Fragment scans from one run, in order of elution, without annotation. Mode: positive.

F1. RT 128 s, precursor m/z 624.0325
mz,intensity
331.9523,3
393.9682,3
413.9756,2
455.9850,3
475.9919,3
477.9887,5
540.0049,13
558.0148,4
622.0289,100
624.0320,3

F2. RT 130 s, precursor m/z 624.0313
mz,intensity
393.9697,3
413.9753,2
415.9706,2
455.9850,3
475.9915,3
477.9879,5
540.0038,12
558.0147,3
622.0284,100
624.0313,2

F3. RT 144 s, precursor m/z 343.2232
mz,intensity
93.0714,11
119.0868,13
146.1128,12
163.0757,11
186.0997,10
199.1468,11
267.2263,12
269.1469,13
341.1715,12
343.2227,100

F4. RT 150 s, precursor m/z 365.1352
mz,intensity
123.0821,12
145.1031,11
149.1348,13
165.0923,11
182.9621,12
225.0168,11
239.2030,12
249.2078,10
327.2264,13
365.1342,100

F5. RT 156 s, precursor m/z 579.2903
mz,intensity
135.0936,5
211.1371,6
279.1912,6
301.1403,100
301.1895,6
302.1452,19
303.1410,13
325.2917,5
327.2266,16
577.3326,5

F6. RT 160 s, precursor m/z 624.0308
mz,intensity
327.2279,5
393.9684,3
413.9761,2
455.9855,2
475.9919,3
477.9865,5
540.0045,10
558.0139,4
622.0284,100
624.0311,3

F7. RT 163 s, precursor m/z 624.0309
mz,intensity
393.9689,3
413.9754,2
415.9711,2
455.9853,2
475.9919,3
477.9876,5
540.0042,12
558.0155,4
622.0287,100
624.0307,2

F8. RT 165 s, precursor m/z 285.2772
mz,intensity
131.0819,75
145.0998,63
147.1137,83
159.0791,72
161.1293,64
171.1152,62
187.1133,59
189.1642,76
199.1468,61
283.2028,100

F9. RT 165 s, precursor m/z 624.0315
mz,intensity
393.9695,2
413.9752,2
415.9709,2
455.9852,2
475.9905,3
477.9872,4
540.0043,12
558.0143,3
622.0285,100
624.0306,2

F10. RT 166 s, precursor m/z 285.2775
mz,intensity
105.0706,100
107.0843,95
119.0838,65
121.0981,72
147.1157,60
149.1331,62
157.1010,70
161.1309,65
201.1234,85
283.2023,85

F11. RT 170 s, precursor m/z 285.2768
mz,intensity
121.1013,33
133.1015,31
144.0916,39
159.0778,43
161.0928,37
163.1115,33
173.1314,33
177.1247,32
201.1255,100
242.1650,33

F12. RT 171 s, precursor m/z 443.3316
mz,intensity
162.1326,9
165.0948,13
223.2340,11
248.0790,9
289.1460,9
299.1996,9
315.7048,9
372.1271,10
441.3210,12
443.3289,100

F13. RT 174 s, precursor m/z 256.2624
mz,intensity
120.0809,13
131.1237,11
135.1189,17
143.0890,18
154.0666,9
165.9769,10
172.1694,11
186.0750,11
254.1862,16
256.2621,100

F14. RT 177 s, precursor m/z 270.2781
mz,intensity
121.0643,44
135.0780,38
155.0838,54
156.0917,39
157.0994,38
161.0941,51
177.1645,38
181.1060,39
201.1618,51
258.1968,100

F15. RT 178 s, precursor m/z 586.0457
mz,intensity
111.0423,14
134.0881,14
281.1643,16
291.9447,15
301.1372,19
302.1535,14
455.9818,17
558.0142,100
558.0737,18
586.0392,29

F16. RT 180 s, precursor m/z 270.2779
mz,intensity
111.0796,31
135.0791,24
145.0992,18
159.1171,17
161.0954,18
199.1490,34
201.1635,43
215.1407,27
258.1958,81
270.2769,100

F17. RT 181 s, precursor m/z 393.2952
mz,intensity
121.0302,5
124.0477,4
149.0231,100
150.0268,20
167.0334,4
245.2260,5
303.2259,5
304.1889,5
351.2436,5
393.2979,11

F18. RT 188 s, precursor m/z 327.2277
mz,intensity
95.0881,8
109.1009,9
139.1107,8
146.8562,7
164.1512,8
217.1289,8
284.2025,11
285.2776,10
325.2118,15
327.2300,100

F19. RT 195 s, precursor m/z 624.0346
mz,intensity
393.9693,4
415.9728,2
455.9862,3
475.9933,3
477.9890,6
540.0048,13
541.0066,2
558.0155,4
622.0293,100
624.0336,4

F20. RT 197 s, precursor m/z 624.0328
mz,intensity
393.9684,4
415.9714,2
455.9861,3
475.9927,3
477.9884,5
540.0054,17
541.0057,2
558.0145,6
622.0293,100
624.0318,2

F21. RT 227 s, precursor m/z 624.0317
mz,intensity
393.9689,4
413.9758,2
415.9721,2
455.9865,3
475.9929,4
477.9874,7
540.0052,16
558.0157,5
622.0292,100
624.0308,3

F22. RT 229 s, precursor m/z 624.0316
mz,intensity
393.9695,3
413.9762,2
415.9731,3
455.9859,4
475.9925,4
477.9886,5
540.0054,15
558.0153,5
622.0291,100
624.0342,3

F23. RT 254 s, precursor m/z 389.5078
mz,intensity
186.9721,74
247.9336,88
286.9770,72
291.9517,75
292.9273,74
311.9409,89
313.9368,75
317.9990,80
318.0972,87
331.9499,100

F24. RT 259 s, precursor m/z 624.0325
mz,intensity
331.9520,2
393.9702,3
413.9753,2
415.9710,2
455.9852,3
475.9916,3
477.9882,5
540.0043,12
558.0154,4
622.0289,100

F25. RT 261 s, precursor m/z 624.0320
mz,intensity
393.9692,3
413.9755,2
415.9713,2
455.9861,3
475.9926,3
477.9882,5
540.0048,11
558.0143,4
622.0291,100
624.0308,2

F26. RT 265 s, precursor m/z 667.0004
mz,intensity
241.0356,9
244.1396,15
305.1846,9
359.9960,9
378.1140,10
517.9943,12
539.9962,9
569.4529,10
622.0260,100
623.0260,17

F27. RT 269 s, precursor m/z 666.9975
mz,intensity
110.0712,16
111.0759,13
129.1037,18
229.1502,16
243.1014,11
458.9898,12
540.0019,19
608.3654,12
622.0249,100
623.0284,58

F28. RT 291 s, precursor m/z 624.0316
mz,intensity
393.9690,3
413.9749,2
455.9853,3
475.9915,3
477.9875,5
540.0051,12
541.0081,2
558.0148,4
622.0289,100
624.0313,2

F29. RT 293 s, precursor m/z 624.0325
mz,intensity
331.9521,2
393.9691,3
415.9711,2
455.9856,3
475.9912,4
477.9879,4
540.0048,11
558.0142,4
622.0289,100
624.0303,2

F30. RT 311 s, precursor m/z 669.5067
mz,intensity
211.8915,8
329.9544,8
393.9719,10
416.0531,7
540.0049,14
558.0122,10
602.0151,9
622.0261,100
623.0300,14
623.0767,13

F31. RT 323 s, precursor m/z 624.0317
mz,intensity
331.9517,2
393.9698,3
413.9751,2
455.9852,2
475.9917,3
477.9877,6
540.0044,13
558.0146,4
622.0289,100
624.0317,2

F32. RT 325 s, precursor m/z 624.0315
mz,intensity
393.9699,3
413.9742,2
415.9718,2
455.9864,2
475.9912,3
477.9878,5
540.0046,11
558.0147,4
622.0289,100
624.0313,2

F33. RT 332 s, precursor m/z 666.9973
mz,intensity
101.0679,9
140.9218,10
212.0536,10
240.0994,10
448.7591,10
493.2182,11
520.0290,10
541.0200,11
622.0254,100
623.0360,21

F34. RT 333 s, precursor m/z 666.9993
mz,intensity
118.0874,9
129.1083,9
197.1461,9
345.9513,12
393.9695,9
513.1753,10
562.2894,9
576.2610,10
622.0257,100
623.0254,25

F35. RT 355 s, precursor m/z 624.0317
mz,intensity
331.9519,2
393.9688,3
413.9739,2
455.9851,3
475.9924,3
477.9884,5
540.0047,14
558.0145,5
622.0291,100
624.0316,2

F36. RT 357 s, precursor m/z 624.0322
mz,intensity
393.9697,3
413.9750,2
415.9712,2
455.9856,2
475.9917,3
477.9881,5
540.0046,11
558.0146,4
622.0291,100
624.0320,2

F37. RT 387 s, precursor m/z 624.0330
mz,intensity
331.9537,2
393.9696,3
413.9765,2
455.9865,3
475.9923,3
477.9879,5
540.0050,11
558.0152,4
622.0289,100
624.0297,2

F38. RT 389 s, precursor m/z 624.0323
mz,intensity
331.9531,2
393.9692,4
415.9696,2
455.9864,3
475.9930,3
477.9875,5
540.0047,14
558.0145,5
622.0285,100
624.0330,3

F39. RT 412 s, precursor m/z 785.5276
mz,intensity
195.0026,100
211.1456,10
251.1413,12
279.2711,12
303.2327,10
351.2541,14
459.3921,10
494.2207,12
591.5289,17
785.5278,14

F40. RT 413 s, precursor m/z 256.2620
mz,intensity
102.0945,6
103.0942,14
105.0673,12
111.0855,9
114.0897,8
172.1774,7
186.1891,7
197.1198,8
244.1812,6
256.2624,100

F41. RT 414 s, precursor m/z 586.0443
mz,intensity
177.1132,12
240.1877,14
245.2259,12
246.9160,15
375.9718,13
455.9888,27
475.9979,13
558.0151,100
559.0087,21
586.0471,19

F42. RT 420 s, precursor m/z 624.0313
mz,intensity
393.9691,2
413.9744,2
415.9710,2
455.9856,2
475.9926,3
477.9877,4
540.0045,11
558.0134,4
622.0289,100
624.0322,2

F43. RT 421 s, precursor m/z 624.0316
mz,intensity
393.9701,3
413.9751,2
415.9708,2
455.9864,3
475.9909,3
477.9866,6
540.0044,11
558.0139,4
622.0287,100
624.0334,2

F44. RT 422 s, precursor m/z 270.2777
mz,intensity
97.0642,80
135.0813,64
145.0976,63
149.0963,100
162.1023,48
163.1120,47
169.0961,52
254.2442,54
258.1988,49
270.2750,66

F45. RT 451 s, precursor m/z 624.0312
mz,intensity
393.9707,3
413.9764,2
415.9709,2
455.9861,3
475.9930,3
477.9881,6
540.0052,13
558.0165,4
622.0296,100
624.0330,3

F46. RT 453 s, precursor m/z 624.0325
mz,intensity
331.9536,2
393.9692,4
413.9756,3
455.9864,4
475.9945,5
477.9886,6
540.0055,12
558.0146,4
622.0291,100
624.0340,3

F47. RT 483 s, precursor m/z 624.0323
mz,intensity
393.9691,3
413.9753,2
415.9707,2
455.9865,3
475.9917,3
477.9880,6
540.0048,11
558.0143,4
622.0287,100
624.0344,2

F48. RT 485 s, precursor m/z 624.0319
mz,intensity
393.9690,3
413.9771,2
415.9711,2
455.9865,3
475.9926,3
477.9883,5
540.0050,12
558.0146,4
622.0294,100
624.0321,2

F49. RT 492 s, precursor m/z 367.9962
mz,intensity
109.0802,39
245.9365,52
249.0897,45
267.1006,49
285.0636,100
285.1159,44
287.0211,66
290.9408,41
305.0435,43
319.1027,40

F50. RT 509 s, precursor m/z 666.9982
mz,intensity
130.0633,11
187.1126,12
366.2233,10
370.2054,10
373.1677,10
540.0063,15
602.0200,14
621.9126,10
622.0259,100
623.0328,48

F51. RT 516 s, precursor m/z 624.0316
mz,intensity
331.9520,2
393.9690,3
413.9746,2
415.9707,2
455.9860,2
475.9926,3
477.9878,5
540.0046,12
558.0141,4
622.0290,100

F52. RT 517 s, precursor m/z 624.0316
mz,intensity
393.9698,3
413.9753,3
415.9716,2
455.9853,3
475.9924,3
477.9878,5
540.0045,14
558.0150,4
622.0291,100
624.0320,2

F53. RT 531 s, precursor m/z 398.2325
mz,intensity
113.9642,13
115.9590,100
133.9680,29
246.9185,10
247.9329,10
295.9761,13
311.9426,10
331.9554,9
373.9619,12
393.9636,13

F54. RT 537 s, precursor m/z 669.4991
mz,intensity
374.9668,8
393.9737,12
477.9850,16
540.0040,8
561.3709,8
602.0180,10
603.0163,15
622.0270,100
623.0218,18
623.0969,9

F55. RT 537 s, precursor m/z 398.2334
mz,intensity
115.9590,100
133.9694,35
287.9504,12
295.9759,14
313.9442,12
316.9790,17
331.9518,24
353.9550,19
375.9508,16
393.9709,16

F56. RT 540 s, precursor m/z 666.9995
mz,intensity
334.9418,5
455.9877,6
456.9793,6
477.9834,6
478.0193,6
540.0024,12
558.0419,6
621.8691,6
622.0251,100
623.0320,27

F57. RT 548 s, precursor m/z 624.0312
mz,intensity
393.9690,4
413.9751,2
415.9717,2
455.9853,2
475.9927,3
477.9877,5
540.0046,13
558.0143,4
622.0286,100
624.0316,2

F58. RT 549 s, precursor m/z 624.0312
mz,intensity
331.9523,2
393.9695,3
415.9711,2
455.9857,3
475.9916,3
477.9874,4
540.0043,12
558.0150,4
622.0290,100
624.0312,2

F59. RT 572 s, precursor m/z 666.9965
mz,intensity
211.1342,10
227.1029,9
256.1304,9
311.0570,9
415.9723,11
540.0001,15
556.7978,12
602.0184,10
622.0253,100
624.0405,14

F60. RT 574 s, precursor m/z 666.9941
mz,intensity
244.1627,13
258.0075,12
311.0114,11
354.1891,11
487.0005,11
520.0065,11
524.2488,11
540.0116,13
622.0248,100
623.0245,11

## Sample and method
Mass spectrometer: maXis
Run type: blank
Title: Cave Bacteria Metabolic Profiling
Tags: Cave Bacteria
